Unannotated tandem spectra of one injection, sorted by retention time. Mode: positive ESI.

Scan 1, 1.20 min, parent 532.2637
129.0650(8%)
130.0482(46%)
136.0749(6%)
147.0748(5%)
191.0696(7%)
226.1055(5%)
265.1177(24%)
266.1204(5%)
268.1541(100%)
269.1580(19%)
270.1637(3%)
287.0994(9%)

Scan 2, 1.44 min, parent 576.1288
130.0483(6%)
174.0229(9%)
192.0326(26%)
210.0432(42%)
218.0118(39%)
228.0553(20%)
236.0229(60%)
237.0216(6%)
254.0333(100%)
255.0361(14%)
272.0428(25%)
287.1020(29%)
295.1059(7%)
309.0843(21%)
309.1437(6%)
310.0891(7%)
312.1229(6%)
327.1030(29%)
328.1038(8%)
339.0963(6%)
345.1114(29%)
353.0838(11%)
371.0950(8%)
383.0858(11%)
397.0701(53%)
398.0737(14%)
415.0814(91%)
416.0887(18%)

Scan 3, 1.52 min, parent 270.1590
91.0534(6%)
95.0494(3%)
98.0959(4%)
107.0485(3%)
109.0640(4%)
116.1062(7%)
117.0691(4%)
119.0479(6%)
137.0584(6%)
145.0639(100%)
146.0672(13%)
163.0496(13%)
163.0737(3%)
165.0536(28%)
166.0566(4%)
191.0700(39%)
192.0731(9%)
226.1065(11%)
268.1546(36%)

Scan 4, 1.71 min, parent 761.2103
232.9858(10%)
284.1857(6%)
287.0998(100%)
288.1017(22%)
309.0810(21%)
497.0935(4%)

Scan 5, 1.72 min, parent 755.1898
152.0579(8%)
226.0953(6%)
259.0758(63%)
260.0835(5%)
265.1211(12%)
277.0856(77%)
278.0900(9%)
284.1855(28%)
287.1003(100%)
288.1054(17%)
303.0641(11%)
318.0920(6%)
321.0742(14%)
322.0875(5%)
339.0870(16%)
344.1267(19%)
462.1781(6%)
479.1976(11%)
491.0792(21%)
492.0830(5%)
509.0844(11%)
510.0974(8%)
523.1860(21%)
567.1752(96%)
568.1822(13%)

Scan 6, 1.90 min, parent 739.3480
268.1534(66%)
269.1600(10%)
284.1848(100%)
285.1859(13%)

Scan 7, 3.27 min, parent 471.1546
196.0745(9%)
206.0598(3%)
208.0737(9%)
222.0778(7%)
223.0861(100%)
224.0897(16%)
251.0915(17%)
252.0941(4%)
274.0970(4%)
310.0963(6%)
327.1244(6%)
348.0902(5%)
363.1002(9%)

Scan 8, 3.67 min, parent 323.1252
111.0517(7%)
137.0942(11%)
141.0158(6%)
153.0689(26%)
154.0739(5%)
165.0911(35%)
166.0806(5%)
167.0709(7%)
169.0652(6%)
178.0760(31%)
179.0735(10%)
180.0814(83%)
181.0838(15%)
182.1157(6%)
190.0645(31%)
191.0743(19%)
192.0731(26%)
196.0853(5%)
205.0773(16%)
206.0835(41%)
207.0911(100%)
208.0942(14%)
235.0964(22%)
271.1693(5%)

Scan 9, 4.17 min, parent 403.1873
207.0913(11%)
258.0314(20%)
286.0263(100%)
318.0530(20%)
331.2106(6%)

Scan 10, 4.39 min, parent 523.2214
192.0802(11%)
193.0873(7%)
207.0914(62%)
208.1025(12%)
209.1079(7%)
210.0909(15%)
221.1079(3%)
232.1005(4%)
233.1067(38%)
234.1122(13%)
235.0975(7%)
247.1221(16%)
248.1311(14%)
249.1371(35%)
250.1398(6%)
271.2081(5%)
291.1488(24%)
292.1539(5%)
297.2224(4%)
319.1551(100%)
320.1590(20%)
375.1349(4%)
461.1854(21%)
462.1908(6%)
463.1798(8%)
465.2509(5%)
469.2349(5%)
487.1996(5%)

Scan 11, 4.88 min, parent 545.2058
178.0771(3%)
195.0994(3%)
367.2829(5%)
404.1271(100%)
405.1277(26%)
406.1265(23%)
407.1305(5%)
418.1258(6%)
489.1892(5%)
517.2009(4%)
543.2858(3%)
543.3334(4%)
545.2068(4%)

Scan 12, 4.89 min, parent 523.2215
178.0771(14%)
192.0786(32%)
193.0831(10%)
207.0926(47%)
208.0940(8%)
233.1058(82%)
234.1095(13%)
235.0974(100%)
236.0989(6%)
247.1231(10%)
249.1415(12%)
281.2312(6%)
291.1490(49%)
291.2664(7%)
292.1530(13%)
299.2375(10%)
319.1571(44%)
320.1613(9%)
348.1181(6%)
360.1250(9%)
361.1230(6%)
364.1337(12%)
366.1334(6%)
377.1262(6%)
378.1323(7%)
419.1584(7%)
461.1901(12%)
477.2081(6%)

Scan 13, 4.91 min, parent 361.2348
85.0291(9%)
179.0747(5%)
181.0888(5%)
196.0745(17%)
232.0517(6%)
260.0465(80%)
318.0473(5%)
359.2206(13%)
361.2374(100%)

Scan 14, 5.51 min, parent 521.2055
180.0803(6%)
192.0802(26%)
193.0848(8%)
194.0916(4%)
206.0910(4%)
207.0909(100%)
208.1030(14%)
209.1047(10%)
210.0898(15%)
211.0964(5%)
216.0806(4%)
221.1082(3%)
232.1058(9%)
233.1068(67%)
234.1122(13%)
235.0966(5%)
247.1236(29%)
248.1296(25%)
249.1377(59%)
250.1422(11%)
273.1381(6%)
290.1432(4%)
291.1470(27%)
292.1525(7%)
319.1549(85%)
320.1570(14%)
350.1378(4%)
391.1313(4%)

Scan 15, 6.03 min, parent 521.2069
178.0773(6%)
179.0817(5%)
180.0803(5%)
190.0665(4%)
191.0735(19%)
192.0797(29%)
193.0866(6%)
194.0960(5%)
206.0935(5%)
207.0912(75%)
208.0958(10%)
210.0909(7%)
233.1063(100%)
234.1093(18%)
235.0971(77%)
236.1004(11%)
249.1384(9%)
291.1488(5%)
319.1550(36%)
320.1566(6%)

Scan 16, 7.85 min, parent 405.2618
89.0595(14%)
133.0851(27%)
151.0965(11%)
195.1230(21%)
405.2613(100%)

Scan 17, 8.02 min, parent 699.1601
89.0602(12%)
99.0785(5%)
101.0943(9%)
117.0918(16%)
133.0845(8%)
175.1314(8%)
177.1123(13%)
184.0729(100%)
221.1386(6%)
233.1773(8%)
696.4026(6%)

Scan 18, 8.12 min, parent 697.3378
337.0236(9%)
393.0851(15%)
525.1807(23%)
526.1831(6%)
581.2425(100%)
582.2464(35%)
583.2495(5%)
637.3047(88%)
638.3087(31%)
639.3120(7%)
659.2880(52%)
660.2908(12%)

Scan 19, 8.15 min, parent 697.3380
337.0235(9%)
393.0852(18%)
394.0862(3%)
469.1151(3%)
525.1788(24%)
526.1841(6%)
581.2429(100%)
582.2459(26%)
583.2469(5%)
637.3054(75%)
638.3088(22%)
639.3104(6%)
659.2884(52%)
660.2938(14%)

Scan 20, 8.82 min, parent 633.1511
137.0544(2%)
164.9193(2%)
167.0513(2%)
181.0841(2%)
193.0869(2%)
209.0755(2%)
211.0945(1%)
223.0643(3%)
224.0632(2%)
225.0456(4%)
227.0349(1%)
266.9977(2%)
267.1166(2%)
285.0137(4%)
286.0060(1%)
287.0075(4%)
299.0618(3%)
300.0612(2%)
301.0593(5%)
355.0714(4%)
356.0710(4%)
357.0684(10%)
358.0700(2%)
361.0339(3%)
361.2373(2%)
371.1080(2%)
373.1007(2%)
633.1508(100%)

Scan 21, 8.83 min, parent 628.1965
73.0469(12%)
91.0565(6%)
164.9221(4%)
167.0551(5%)
223.0633(31%)
224.0652(8%)
225.0422(25%)
226.0440(6%)
267.0008(14%)
268.0027(5%)
281.0499(11%)
285.0098(42%)
286.0153(8%)
287.0076(5%)
297.0826(9%)
299.0610(53%)
300.0630(10%)
341.0161(9%)
355.0702(100%)
356.0692(32%)
357.0675(17%)
358.0703(5%)
359.0252(20%)
360.0250(7%)
361.0320(5%)
371.0999(12%)
372.1033(6%)
429.0887(9%)

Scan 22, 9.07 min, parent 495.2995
89.0585(5%)
121.0604(5%)
123.0390(9%)
133.0834(5%)
179.0662(7%)
179.1044(7%)
195.0976(5%)
493.3126(26%)
495.3001(100%)

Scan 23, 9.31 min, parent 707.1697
123.0402(2%)
149.0431(2%)
181.0850(2%)
184.0721(11%)
211.0991(2%)
223.0624(5%)
224.0654(2%)
225.0410(4%)
227.0396(2%)
267.0029(2%)
285.0113(2%)
286.0112(3%)
299.0645(5%)
300.0636(3%)
301.0610(4%)
345.1562(2%)
355.0718(3%)
356.0684(7%)
357.0715(9%)
358.0649(4%)
359.0309(7%)
361.0274(5%)
371.1010(2%)
373.0986(3%)
377.1897(2%)
430.0923(2%)
431.0880(3%)
707.1702(100%)

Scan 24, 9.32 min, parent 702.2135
73.0476(9%)
123.0404(8%)
149.0477(9%)
167.0551(8%)
184.0735(43%)
223.0633(25%)
224.0641(9%)
225.0454(20%)
266.9973(19%)
267.9960(10%)
281.0500(13%)
285.0113(24%)
286.0079(14%)
297.0846(9%)
299.0623(46%)
339.2887(8%)
341.0225(17%)
355.0699(100%)
356.0695(27%)
357.0677(18%)
359.0302(33%)
360.0300(16%)
371.1024(30%)
372.1011(10%)
373.0829(11%)
429.0850(14%)
430.0909(9%)
563.5471(8%)

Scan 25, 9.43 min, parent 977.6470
149.0618(5%)
219.1711(7%)
415.1751(87%)
416.1760(25%)
417.1839(8%)
471.2371(85%)
472.2423(31%)
527.3009(100%)
528.3058(37%)
563.2242(26%)
581.2376(50%)
582.2460(19%)
583.2419(5%)
583.3643(9%)
619.2930(16%)
620.2845(10%)
637.2999(31%)
638.3030(11%)
639.4362(7%)
675.3522(23%)
676.3533(10%)
693.3624(18%)
694.3713(10%)
731.4183(21%)
732.4258(15%)
749.4279(14%)
750.4310(11%)
787.4851(5%)

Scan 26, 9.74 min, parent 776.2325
149.0461(9%)
167.0545(10%)
207.0307(5%)
223.0624(35%)
224.0620(6%)
225.0421(13%)
281.0514(14%)
285.0096(21%)
286.0089(6%)
297.0834(11%)
299.0612(49%)
300.0594(10%)
301.0565(7%)
341.0176(11%)
355.0699(100%)
356.0721(31%)
357.0674(24%)
359.0285(38%)
360.0284(13%)
361.0277(9%)
371.0999(36%)
372.1021(10%)
373.0905(8%)
415.0388(7%)
429.0882(24%)
430.0897(8%)
431.0873(5%)
445.1195(8%)

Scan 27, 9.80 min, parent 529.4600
81.0689(5%)
89.0585(8%)
95.0826(5%)
121.0632(8%)
123.0397(19%)
123.0788(6%)
133.0860(10%)
134.0882(6%)
135.0743(5%)
137.0572(5%)
163.0728(6%)
181.0828(11%)
193.0787(9%)
195.0985(13%)
197.0794(8%)
210.0805(6%)
211.0983(6%)
223.0955(8%)
241.1122(5%)
255.1201(5%)
281.1356(5%)
527.2602(5%)
527.4455(11%)
529.4595(100%)

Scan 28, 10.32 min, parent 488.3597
121.0624(32%)
123.0412(50%)
133.0832(19%)
197.0760(27%)
209.0793(29%)
211.0936(20%)
233.1858(21%)
234.1908(28%)
277.2159(28%)
488.3611(100%)

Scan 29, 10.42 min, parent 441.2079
89.0583(62%)
93.0706(24%)
121.0639(100%)
123.0422(23%)
133.0845(60%)
137.0955(22%)
165.0507(22%)
165.0868(65%)
181.0846(43%)
195.0982(26%)
205.1241(24%)
207.0910(25%)
209.0794(22%)
209.1151(24%)
223.0935(23%)
233.1892(36%)
277.2153(59%)
293.1425(21%)
439.2281(44%)

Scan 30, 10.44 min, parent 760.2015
73.0472(11%)
97.0626(7%)
123.0394(13%)
149.0446(7%)
184.0732(9%)
223.0627(73%)
224.0631(8%)
225.0416(19%)
226.0411(8%)
266.9996(7%)
281.0507(18%)
285.0082(34%)
286.0101(11%)
297.0841(11%)
299.0611(61%)
300.0605(16%)
301.0609(12%)
303.0233(7%)
341.0194(8%)
355.0705(100%)
356.0692(49%)
357.0674(28%)
359.0281(30%)
371.0972(34%)
372.0998(13%)
373.0879(7%)
429.0923(36%)
430.0991(13%)

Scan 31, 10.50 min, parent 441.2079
89.0595(37%)
114.0664(24%)
121.0638(100%)
123.0407(39%)
124.0468(26%)
133.0845(70%)
147.0802(32%)
165.0919(28%)
177.0888(23%)
177.1247(23%)
179.1021(23%)
181.0831(57%)
193.0851(30%)
209.0776(32%)
209.1177(50%)
221.1157(29%)
237.1124(24%)
239.1527(34%)
255.1186(22%)
267.1225(23%)
315.1737(52%)
439.2265(23%)

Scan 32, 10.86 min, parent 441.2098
89.0582(78%)
121.0643(100%)
133.0839(62%)
195.1014(38%)
196.1054(34%)
197.0782(56%)
221.1185(39%)
233.1894(52%)
235.1291(38%)
237.1086(43%)
255.1248(33%)
277.2147(70%)
309.1276(34%)
315.1783(54%)
439.1890(49%)
441.2115(51%)

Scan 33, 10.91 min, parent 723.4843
439.2017(10%)
495.2643(56%)
496.2659(18%)
497.2729(3%)
551.3266(69%)
552.3305(25%)
553.3320(4%)
607.3892(61%)
608.3919(26%)
609.3965(5%)
663.4517(45%)
664.4559(22%)
665.4589(5%)
685.4333(100%)
686.4363(31%)

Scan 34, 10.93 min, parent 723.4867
439.2032(9%)
495.2656(51%)
496.2685(12%)
497.2706(3%)
551.3279(51%)
552.3330(18%)
553.3348(3%)
607.3906(48%)
608.3953(16%)
609.3962(3%)
663.4539(31%)
664.4563(13%)
665.4585(4%)
685.4355(100%)
686.4398(32%)

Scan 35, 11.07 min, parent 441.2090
89.0589(47%)
121.0641(68%)
123.0438(55%)
133.0841(72%)
137.0552(42%)
147.0798(47%)
165.0884(100%)
177.1185(31%)
209.0756(32%)
237.1063(64%)
251.1285(43%)
267.1237(36%)
315.1807(60%)

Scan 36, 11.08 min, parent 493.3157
191.0674(5%)
193.0840(6%)
320.2262(7%)
493.3165(100%)

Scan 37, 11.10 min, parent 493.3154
133.0832(6%)
165.0481(5%)
209.0800(6%)
283.1746(6%)
491.2691(8%)
491.3351(8%)
493.3137(100%)

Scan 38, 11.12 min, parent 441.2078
89.0579(45%)
114.0667(20%)
121.0648(100%)
123.0393(40%)
133.0839(22%)
193.0892(23%)
195.0972(24%)
197.0771(37%)
233.1888(31%)
439.2319(23%)

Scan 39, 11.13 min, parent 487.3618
123.0827(6%)
165.0911(12%)
197.0800(6%)
209.0814(10%)
233.1875(7%)
255.1273(5%)
283.1861(5%)
485.2461(6%)
485.3444(7%)
487.3607(100%)

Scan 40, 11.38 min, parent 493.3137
97.0631(6%)
123.0411(6%)
133.0927(5%)
197.0813(6%)
491.3033(9%)
493.3164(100%)

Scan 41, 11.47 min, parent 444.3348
89.0587(13%)
113.0627(11%)
121.0655(38%)
123.0411(14%)
133.0870(20%)
165.0921(26%)
233.1889(23%)
261.1306(12%)
277.2166(14%)
299.1722(11%)
315.1804(28%)
444.3377(100%)

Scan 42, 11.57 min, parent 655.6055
181.0836(3%)
237.1088(4%)
321.1658(3%)
655.6024(100%)

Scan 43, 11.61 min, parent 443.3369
121.0621(4%)
123.0405(13%)
165.0926(9%)
223.0969(5%)
233.1926(7%)
261.1282(4%)
277.2184(8%)
311.1473(6%)
315.1815(6%)
443.3384(100%)

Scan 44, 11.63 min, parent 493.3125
123.0432(6%)
133.0869(10%)
163.0703(5%)
179.1100(6%)
207.0999(4%)
209.0794(5%)
251.1273(4%)
491.2985(8%)
493.3163(100%)

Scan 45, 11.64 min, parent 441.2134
121.0637(100%)
123.0395(48%)
133.0884(78%)
134.0872(32%)
165.0977(36%)
193.0853(32%)
261.1295(32%)
267.1241(41%)
283.1134(33%)

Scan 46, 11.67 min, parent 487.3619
123.0426(6%)
123.0799(11%)
133.0840(6%)
137.0616(6%)
147.0800(5%)
179.0659(6%)
485.3138(6%)
487.3626(100%)

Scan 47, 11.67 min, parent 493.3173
123.0425(9%)
123.0797(6%)
127.0370(5%)
181.0801(5%)
195.0994(7%)
209.0784(5%)
223.0964(5%)
237.1084(5%)
239.0939(5%)
363.1918(4%)
491.3036(6%)
493.3144(100%)

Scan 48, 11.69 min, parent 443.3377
89.0607(4%)
121.0637(13%)
123.0419(4%)
133.0867(8%)
233.1911(5%)
237.1057(3%)
277.2239(4%)
295.1549(3%)
315.1790(5%)
443.3371(100%)

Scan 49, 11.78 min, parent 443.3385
121.0680(10%)
123.0434(6%)
137.0582(7%)
165.0902(15%)
179.0701(6%)
181.0925(7%)
197.0829(6%)
277.2184(6%)
311.1504(7%)
315.1925(5%)
443.3358(100%)

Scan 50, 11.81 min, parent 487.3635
89.0621(6%)
121.0652(9%)
123.0417(6%)
133.0845(6%)
137.0573(6%)
165.0936(4%)
209.0735(4%)
211.0972(4%)
237.1086(4%)
277.2186(8%)
295.1537(4%)
487.3662(100%)

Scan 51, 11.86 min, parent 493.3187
123.1183(6%)
165.0552(5%)
195.0627(5%)
195.1030(5%)
235.0938(7%)
307.1515(6%)
345.1571(5%)
365.1570(5%)
433.2674(5%)
490.3182(6%)
491.3272(10%)
491.3663(8%)
493.3176(100%)

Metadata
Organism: Homo sapiens
Acquired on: maXis
Treatment: flash freeze
Material: urine
Project: Urine Storage Study 5.16.22
Keywords: Human, Urine, Metabolomics, Storage Study
